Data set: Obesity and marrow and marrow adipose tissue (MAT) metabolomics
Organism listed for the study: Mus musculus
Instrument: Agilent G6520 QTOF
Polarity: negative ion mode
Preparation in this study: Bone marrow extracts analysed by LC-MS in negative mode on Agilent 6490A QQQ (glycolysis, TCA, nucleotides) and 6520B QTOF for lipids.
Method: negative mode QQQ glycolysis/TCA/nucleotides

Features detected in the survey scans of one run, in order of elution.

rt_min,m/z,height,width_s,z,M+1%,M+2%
26.73,209.064,9.6e2,8,-,-,-
26.73,250.982,8.8e2,14,-,-,-
26.73,289.099,8.8e2,10,-,-,-
26.75,486.253,1.4e3,6,-,-,-
26.75,460.238,9.2e2,17,-,-,-
26.76,419.220,1.1e3,7,-,-,-
26.76,475.283,1.1e3,19,-,-,-
26.76,506.295,1.0e3,19,-,-,-
26.78,208.072,8.6e2,8,-,-,-
26.78,398.869,8.6e2,17,-,-,-
26.80,253.018,1.1e3,8,-,-,-
26.81,459.312,1.3e3,14,-,-,-
26.81,531.302,1.2e3,7,-,-,-
26.83,432.262,9.8e2,14,-,-,-
26.85,435.289,1.3e3,13,-,-,-
26.85,729.364,8.2e2,9,-,-,-
26.86,438.969,1.5e3,18,-,-,-
26.86,683.342,1.1e3,42,-,-,-
26.86,448.267,9.9e2,14,-,-,-
26.86,655.347,8.7e2,28,-,-,-
26.88,275.223,1.0e3,20,-,-,-
26.88,420.232,8.9e2,18,-,-,-
26.88,289.099,8.1e2,4,-,-,-
26.88,682.357,7.7e2,12,-,-,-
26.90,419.276,1.0e3,15,-,-,-
26.90,270.900,8.9e2,12,-,-,-
26.91,253.021,1.3e3,6,-,-,-
26.91,459.302,1.2e3,7,-,-,-
26.91,664.338,1.2e3,29,-,-,-
26.91,514.299,1.1e3,12,-,-,-
26.91,348.879,9.1e2,21,-,-,-
26.91,177.046,8.1e2,6,-,-,-
26.93,491.273,1.7e3,79,-,-,-
26.93,699.360,1.4e3,74,-,-,-
26.93,546.317,1.2e3,31,-,-,-
26.93,698.350,9.2e2,6,-,-,-
26.95,248.049,1.2e3,12,-,-,-
26.95,579.332,1.1e3,68,-,-,-
26.95,458.223,9.9e2,20,-,-,-
26.95,174.060,9.7e2,78,-,-,-
26.95,500.274,9.1e2,15,-,-,-
26.95,276.050,9.1e2,14,-,-,-
26.95,639.324,9.0e2,37,-,-,-
26.96,416.272,1.7e3,63,-,-,-
26.96,365.892,1.6e3,138,-,-,-
26.96,591.332,1.2e3,21,-,-,-
26.96,506.300,1.0e3,11,-,-,-
26.96,617.353,9.7e2,7,-,-,-
26.96,543.298,9.3e2,32,-,-,-
26.96,753.385,9.3e2,37,-,-,-
26.96,755.380,8.9e2,67,-,-,-
26.96,558.321,7.7e2,81,-,-,-
26.98,446.242,1.6e3,22,-,-,-
26.98,661.375,1.4e3,64,-,-,-
26.98,617.349,1.1e3,72,-,-,-
26.98,548.302,8.0e2,22,-,-,-
26.98,682.351,7.8e2,39,-,-,-
27.00,419.216,1.7e3,60,-,-,-
27.00,516.289,1.2e3,40,-,-,-
27.00,471.263,1.1e3,43,-,-,-
27.00,450.309,8.0e2,7,-,-,-
27.01,637.343,1.7e3,54,1,44,-
27.01,488.966,1.5e3,20,-,-,-
27.01,697.353,1.5e3,71,-,-,-
27.01,727.365,1.4e3,115,-,-,-
27.01,476.318,1.1e3,15,-,-,-
27.01,460.241,9.9e2,5,-,-,-
27.01,235.923,8.9e2,24,-,-,-
27.01,765.348,8.7e2,42,-,-,-
27.03,447.274,1.9e3,58,-,-,-
27.03,445.254,1.5e3,6,-,-,-
27.03,729.359,9.7e2,13,-,-,-
27.03,519.289,9.6e2,9,-,-,-
27.03,458.235,8.0e2,6,-,-,-
27.05,253.018,1.6e3,14,-,-,-
27.05,275.222,1.0e3,14,-,-,-
27.06,531.306,1.7e3,67,-,-,-
27.06,527.281,1.3e3,73,-,-,-
27.06,270.905,1.0e3,9,-,-,-
27.06,607.360,8.5e2,13,-,-,-
27.06,492.317,8.2e2,9,-,-,-
27.08,671.338,1.8e3,68,-,-,-
27.08,477.272,1.5e3,56,-,-,-
27.08,317.097,1.2e3,30,-,-,-
27.08,364.238,8.8e2,34,-,-,-
27.10,486.257,1.7e3,206,-,-,-
27.10,502.266,1.7e3,53,-,-,-
27.10,459.309,1.4e3,28,-,-,-
27.10,665.336,1.2e3,64,1,64,-
27.10,294.889,1.0e3,10,-,-,-
27.10,450.314,9.3e2,36,-,-,-
27.10,199.171,9.0e2,36,-,-,-
27.10,528.290,8.7e2,27,-,-,-
27.10,403.187,8.6e2,18,-,-,-
27.10,619.339,8.4e2,19,-,-,-
27.11,460.235,1.4e3,14,-,-,-
27.11,177.042,1.0e3,29,-,-,-
27.11,276.053,9.9e2,12,-,-,-
27.11,511.283,8.8e2,15,-,-,-
27.13,494.973,1.8e3,19,-,-,-
